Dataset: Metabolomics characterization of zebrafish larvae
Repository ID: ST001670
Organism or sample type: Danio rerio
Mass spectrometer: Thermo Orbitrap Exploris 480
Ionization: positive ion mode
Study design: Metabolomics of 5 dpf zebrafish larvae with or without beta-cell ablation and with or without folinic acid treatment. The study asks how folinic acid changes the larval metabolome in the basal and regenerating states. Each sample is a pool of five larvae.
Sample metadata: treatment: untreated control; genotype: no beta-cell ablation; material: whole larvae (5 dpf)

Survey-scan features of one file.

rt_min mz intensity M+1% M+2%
3.52 598.387 1.2e5 32 -
3.52 87.625 1.1e5 - -
3.52 185.038 1.0e5 - -
3.52 882.609 9.5e4 73 -
3.52 91.838 7.4e4 - -
3.53 216.087 6.4e5 10 5
3.53 391.284 2.5e5 - -
3.53 449.802 1.7e5 - -
3.53 194.057 1.5e5 - -
3.53 112.051 1.2e5 - -
3.53 149.023 1.2e5 - -
3.53 258.181 1.0e5 - -
3.53 482.420 7.8e4 - -
3.53 182.139 7.5e4 - -
3.54 173.078 4.7e5 - -
3.56 572.371 1.8e5 29 -
3.56 143.081 8.7e4 - -
3.56 318.181 8.4e4 - -
3.57 792.566 9.4e4 - -
3.57 267.157 8.8e4 - -
3.58 675.676 6.1e5 45 14
3.58 190.097 5.8e5 11 -
3.58 480.345 4.3e5 27 -
3.58 571.359 3.9e5 - -
3.58 244.081 2.5e5 - -
3.58 184.073 2.0e5 - -
3.58 590.322 1.9e5 31 -
3.58 346.331 1.5e5 30 -
3.58 406.389 1.2e5 - -
3.58 455.371 1.2e5 - -
3.58 297.081 1.0e5 - -
3.58 91.838 9.7e4 - -
3.58 450.303 8.9e4 - -
3.60 383.400 1.0e5 - -
3.60 389.363 7.8e4 - -
3.62 222.110 1.3e5 - -
3.63 850.594 8.3e4 - -
3.65 548.371 5.7e5 29 -
3.65 544.339 5.5e5 - -
3.65 464.314 1.2e5 - -
3.65 412.793 1.1e5 - -
3.65 399.786 1.1e5 - -
3.66 590.382 1.5e5 - -
3.66 94.729 1.1e5 - -
3.66 91.838 1.1e5 - -
3.66 534.356 7.4e4 - -
3.67 79.021 6.0e5 - -
3.67 552.483 7.8e4 - -
3.69 798.565 1.2e5 56 -
3.69 340.348 1.0e5 - -
3.69 434.807 1.0e5 63 -
3.69 421.799 8.7e4 65 -
3.70 784.491 2.9e5 - -
3.70 221.092 2.0e5 - -
3.70 545.343 1.6e5 - -
3.70 746.570 1.4e5 - -
3.70 824.579 1.2e5 54 -
3.71 466.330 3.6e5 27 -
3.71 188.103 1.9e5 - -
3.71 452.314 1.6e5 - -
3.71 222.112 1.3e5 - -
3.71 94.840 9.6e4 - -
3.72 536.371 3.5e5 33 -
3.72 546.355 3.4e5 34 -
3.73 528.309 1.9e5 - -
3.73 785.494 1.8e5 - -
3.73 756.518 9.5e4 - -
3.73 408.791 8.9e4 - -
3.73 492.418 8.4e4 - -
3.73 785.559 7.4e4 - -
3.74 788.667 9.1e4 - -
3.75 538.387 6.9e5 29 7
3.75 94.729 2.3e5 - -
3.77 496.265 7.7e4 - -
3.80 508.376 2.0e5 36 -
3.80 496.401 1.4e5 - -
3.82 579.422 3.0e5 - -
3.82 548.335 1.2e5 38 -
3.82 721.055 9.6e4 - -
3.83 717.061 7.8e5 - -
3.83 709.073 7.2e5 9 -
3.83 518.323 5.4e5 26 -
3.83 508.457 2.8e5 - -
3.83 177.043 1.8e5 - -
3.83 494.359 1.5e5 30 -
3.83 740.523 1.3e5 43 -
3.83 553.059 8.0e4 - -
3.84 719.058 3.2e5 - -
3.84 478.332 1.0e5 - -
3.84 285.047 7.8e4 - -
3.86 484.436 1.7e5 - -
3.86 338.051 1.6e5 - -
3.87 714.065 1.6e5 - -
3.87 716.063 1.3e5 - -
3.87 340.047 1.2e5 - -
3.87 388.227 9.9e4 - -
3.88 506.325 1.4e5 - -
3.88 873.075 1.0e5 72 75
3.89 496.377 3.4e5 31 -
3.89 707.076 1.7e5 - -
3.89 712.068 1.3e5 - -
3.89 574.317 7.6e4 - -
3.90 802.538 6.1e5 55 -
3.90 500.277 2.4e5 26 -
3.90 179.041 1.7e5 - -
3.90 153.091 9.6e4 - -
3.90 336.053 9.2e4 - -
3.90 509.460 8.9e4 - -
3.90 502.292 8.1e4 - -
3.90 334.059 7.5e4 - -
3.90 516.306 7.3e4 - -
3.91 510.391 2.2e5 30 -
3.92 606.450 7.6e5 35 8
3.92 94.729 7.2e5 - -
3.92 224.092 6.1e5 15 -
3.92 345.087 4.8e5 22 -
3.92 478.293 2.7e5 26 -
3.92 216.123 2.7e5 - -
3.92 341.305 1.9e5 21 -
3.92 464.313 1.5e5 - -
3.92 94.727 1.5e5 - -
3.92 182.081 1.4e5 - -
3.92 212.092 1.3e5 - -
3.92 566.418 1.3e5 - -
3.92 208.097 1.1e5 - -
3.92 87.625 1.0e5 - -
3.92 708.496 1.0e5 - -
3.92 90.057 8.9e4 - -
3.92 413.801 8.9e4 - -
3.92 492.309 8.6e4 - -
3.92 178.086 8.0e4 - -
3.92 841.557 7.3e4 - -
3.94 504.307 2.5e5 25 -
3.94 580.434 2.4e5 41 -
3.94 422.807 9.2e4 61 -
3.94 142.123 7.5e4 - -
3.96 82.053 4.5e5 - -
3.96 222.084 1.4e5 - -
3.96 97.620 1.1e5 - -
3.96 186.058 8.8e4 - -
3.97 139.050 4.4e5 - -
3.97 538.423 9.2e4 - -
3.97 169.069 7.8e4 - -
3.98 496.358 1.0e5 - -
3.98 121.040 9.0e4 - -
3.98 280.152 8.3e4 - -
3.98 253.141 7.7e4 - -
3.99 165.064 4.0e5 8 -
3.99 463.129 1.7e5 27 -
3.99 151.061 9.0e4 - -
3.99 313.274 8.7e4 - -
4.00 358.113 2.5e5 - -
4.00 267.157 2.2e5 - -
4.00 97.620 2.1e5 - -
4.00 202.180 1.8e5 - -
4.00 852.662 1.2e5 54 -
4.00 476.275 1.2e5 - -
4.00 322.097 7.9e4 - -
4.01 275.142 7.4e5 13 -
4.01 252.073 7.3e5 11 -
4.01 244.081 6.7e5 - -
4.01 223.096 4.2e5 - -
4.01 94.841 3.9e5 - -
4.01 234.062 3.7e5 - -
4.01 580.361 2.4e5 30 -
4.01 316.065 1.8e5 - -
4.01 874.536 1.6e5 - -
4.01 826.594 1.5e5 55 -
4.01 852.468 1.5e5 - -
4.01 233.149 1.4e5 - -
4.01 206.067 1.3e5 - -
4.01 210.110 1.3e5 - -
4.01 260.054 1.2e5 - -
4.01 606.370 9.2e4 - -
4.01 737.531 8.6e4 - -
4.01 344.124 8.1e4 - -
4.04 97.731 1.1e5 - -
4.05 440.314 1.6e5 - -
4.07 177.089 7.7e4 - -
4.08 311.110 1.3e5 - -
4.08 875.540 8.6e4 - -
4.09 169.043 7.5e5 - -
4.09 168.065 6.6e5 - -
4.09 852.596 4.6e5 - -
4.09 150.055 2.9e5 - -
4.09 736.527 1.7e5 - -
4.09 726.507 1.3e5 - -
4.09 92.948 1.1e5 - -
4.11 82.053 4.5e5 - -
4.11 175.108 1.0e5 - -
4.12 196.064 8.1e4 - -
4.13 295.085 7.8e4 - -
4.13 330.060 7.7e4 - -
4.14 752.522 6.4e5 44 -
4.14 512.371 4.2e5 28 -
4.14 786.507 2.2e5 - -
4.14 302.086 1.0e5 - -
4.14 87.625 9.5e4 - -
4.14 93.059 7.7e4 - -
4.15 420.405 2.2e5 27 -
4.15 853.601 1.8e5 - -
4.15 194.097 1.7e5 - -
4.15 89.396 9.4e4 - -
4.17 268.104 2.4e5 - -
4.17 453.344 1.1e5 - -
4.21 197.096 1.0e5 - -
4.22 702.214 3.8e5 - -
4.22 522.356 2.4e5 - -
4.22 403.378 2.0e5 - -
4.22 704.212 2.0e5 57 -
4.22 407.118 1.5e5 - -
4.22 784.548 1.4e5 - -
4.22 243.134 1.1e5 - -
4.22 858.505 1.1e5 58 -
4.22 566.499 9.9e4 44 -
4.22 787.511 9.9e4 - -
4.22 93.059 9.2e4 - -
4.22 97.843 8.5e4 - -
4.23 340.103 7.8e4 - -
4.25 88.076 2.3e5 - -
4.29 101.071 2.5e5 - -
4.29 110.071 1.3e5 - -
4.29 99.055 1.3e5 - -
4.29 140.082 7.3e4 - -
4.30 878.480 1.7e5 - -
4.31 145.097 1.1e5 - -
4.31 103.087 9.9e4 - -
4.32 703.215 2.6e5 - -
4.32 867.574 2.3e5 - -
4.32 93.059 1.4e5 - -
4.32 878.657 1.3e5 - -
4.32 97.729 9.6e4 - -
4.32 87.625 9.2e4 - -
4.32 86.505 8.5e4 - -
4.37 97.731 5.0e5 - -
4.37 675.544 4.4e5 42 -
4.37 258.060 3.6e5 - -
4.37 866.570 3.0e5 - -
4.37 92.948 2.8e5 - -
4.37 97.618 1.8e5 - -
4.37 97.843 1.1e5 - -
4.37 769.557 1.0e5 - -
4.37 824.523 8.6e4 - -
4.37 157.097 8.5e4 - -
4.37 424.145 8.0e4 - -
4.37 224.057 7.8e4 - -
4.37 87.625 7.7e4 - -
4.38 261.127 2.7e5 30 -
4.38 94.953 8.7e4 - -
4.39 277.105 1.0e5 - -
4.40 319.085 3.7e5 13 -
4.42 85.076 3.1e5 - -
4.44 93.059 1.1e5 - -
4.44 419.316 7.8e4 - -
4.44 118.061 7.8e4 - -
4.45 83.060 1.9e5 - -
4.48 608.217 7.3e4 - -
4.49 190.180 6.8e5 13 -
4.49 254.088 6.3e5 14 -
4.49 531.170 4.3e5 25 -
4.49 327.141 4.1e5 - -
4.49 613.173 3.5e5 31 -
4.49 180.088 2.7e5 - -
4.49 813.526 2.3e5 - -
4.49 210.062 1.5e5 - -
4.49 74.025 1.1e5 - -
4.49 193.059 1.0e5 - -
4.49 94.953 9.5e4 - -
4.49 632.473 7.3e4 - -
4.50 762.544 6.4e5 60 -
4.50 334.055 3.6e5 - -
4.50 89.396 3.5e5 - -
4.50 750.541 2.4e5 48 -
4.50 846.564 2.0e5 62 -
4.50 89.507 1.6e5 - -
4.50 86.729 1.2e5 - -
4.50 734.540 1.1e5 50 -
4.50 690.513 1.0e5 - -
4.50 92.286 9.9e4 - -
4.50 86.505 9.1e4 - -
4.50 370.099 7.7e4 - -
4.50 87.625 7.7e4 - -
4.52 82.053 5.8e5 - -
4.55 236.058 1.4e5 - -
4.56 456.135 8.0e4 - -
4.59 98.071 1.5e5 - -
4.59 124.039 1.0e5 - -
4.59 93.059 8.6e4 - -
4.61 501.860 8.8e4 - -
4.62 94.953 8.0e4 - -
4.63 97.731 1.7e5 - -
4.64 713.560 6.3e5 44 -
4.64 224.078 5.6e5 - -
4.64 89.396 3.6e5 - -
4.64 191.048 2.6e5 - -
4.64 198.059 2.3e5 - -
4.64 92.286 1.8e5 - -
4.64 89.507 1.6e5 - -
4.64 86.505 8.1e4 - -
4.64 174.149 7.6e4 - -
4.65 265.075 9.1e4 - -
4.65 608.465 9.0e4 - -
4.65 92.398 8.5e4 - -
4.65 298.115 7.8e4 - -
4.65 702.563 7.3e4 - -
4.66 788.564 1.1e5 - -
4.66 153.084 7.6e4 - -
4.71 545.384 8.3e4 - -
4.71 735.579 8.1e4 - -
4.72 296.127 1.0e5 - -
4.73 274.274 1.8e5 18 -
4.73 86.729 1.6e5 - -
4.73 478.447 1.2e5 - -
4.73 354.152 9.4e4 - -
4.73 577.212 9.1e4 - -
4.73 540.832 7.3e4 - -
4.74 763.510 1.7e5 - -
4.76 274.176 1.2e5 - -
4.78 839.541 6.4e5 - -
4.78 777.562 4.5e5 - -
4.78 762.506 3.7e5 - -
4.78 351.112 3.4e5 - -
4.78 816.553 3.1e5 62 -
4.78 174.112 2.7e5 - -
4.78 156.102 2.6e5 - -
4.78 202.107 2.2e5 - -
4.78 734.577 2.0e5 - -
4.78 341.157 1.8e5 - -
4.78 211.095 1.5e5 - -
4.78 728.524 1.5e5 - -
4.78 334.125 1.4e5 - -
4.78 89.507 1.4e5 - -
4.78 79.029 1.2e5 - -
4.78 738.544 1.1e5 - -
4.78 86.840 9.2e4 - -
4.78 479.847 7.6e4 - -
4.78 94.953 7.5e4 - -
4.78 449.145 7.3e4 - -
4.79 689.560 4.7e5 46 -
4.79 92.398 1.6e5 - -
4.79 678.507 1.5e5 40 -
4.79 701.559 1.4e5 - -
4.79 97.844 8.6e4 - -
4.79 841.548 7.5e4 - -
4.79 508.366 7.4e4 - -
4.82 85.076 6.7e5 - -
4.86 86.840 1.0e5 - -
4.86 129.066 7.9e4 - -
4.87 98.071 8.1e5 - -
4.87 124.087 6.3e5 - -
4.88 89.620 2.2e5 - -
4.88 265.155 2.0e5 - -
4.88 352.115 7.7e4 - -
4.89 115.050 3.0e5 - -
4.89 161.092 1.3e5 - -
4.90 173.092 2.6e5 - -
4.90 143.081 2.3e5 - -
4.91 124.087 7.8e5 - -
4.91 98.071 7.3e5 - -
4.91 240.109 1.4e5 - -
4.91 103.087 1.1e5 - -
4.92 310.274 6.6e5 21 -
4.92 295.165 1.4e5 - -
4.92 78.176 8.9e4 - -
4.93 178.107 2.7e5 - -
4.93 840.545 1.9e5 - -
4.93 86.840 1.4e5 - -
4.93 89.731 1.2e5 - -
4.95 292.264 1.5e5 28 -
4.98 78.176 1.0e5 - -
4.99 304.102 3.6e5 - -
4.99 166.072 2.1e5 - -
4.99 718.583 1.6e5 - -
5.03 286.201 8.5e4 - -
5.05 92.286 5.6e5 - -
5.05 340.173 4.5e5 - -
5.05 326.075 4.2e5 - -
5.05 92.398 2.8e5 - -
5.05 872.580 2.7e5 67 -
5.05 259.220 2.1e5 - -
5.05 705.527 1.3e5 - -
5.05 496.340 1.3e5 - -
5.05 92.284 1.2e5 - -
5.05 326.146 1.2e5 - -
5.05 540.330 1.0e5 - -
5.05 235.119 8.4e4 - -
5.06 85.076 7.2e5 - -
5.06 82.053 5.5e5 - -
5.06 124.087 4.2e5 - -
5.06 429.217 2.5e5 32 -
5.06 80.037 1.9e5 - -
5.09 789.526 7.9e5 - -
5.09 704.523 3.3e5 - -
5.09 830.530 2.4e5 - -
5.09 830.465 1.1e5 - -
5.09 239.248 9.9e4 - -
5.13 85.076 2.0e5 - -
5.14 300.290 3.8e5 32 -
5.15 562.343 1.5e5 39 -
5.17 282.279 2.4e5 20 -
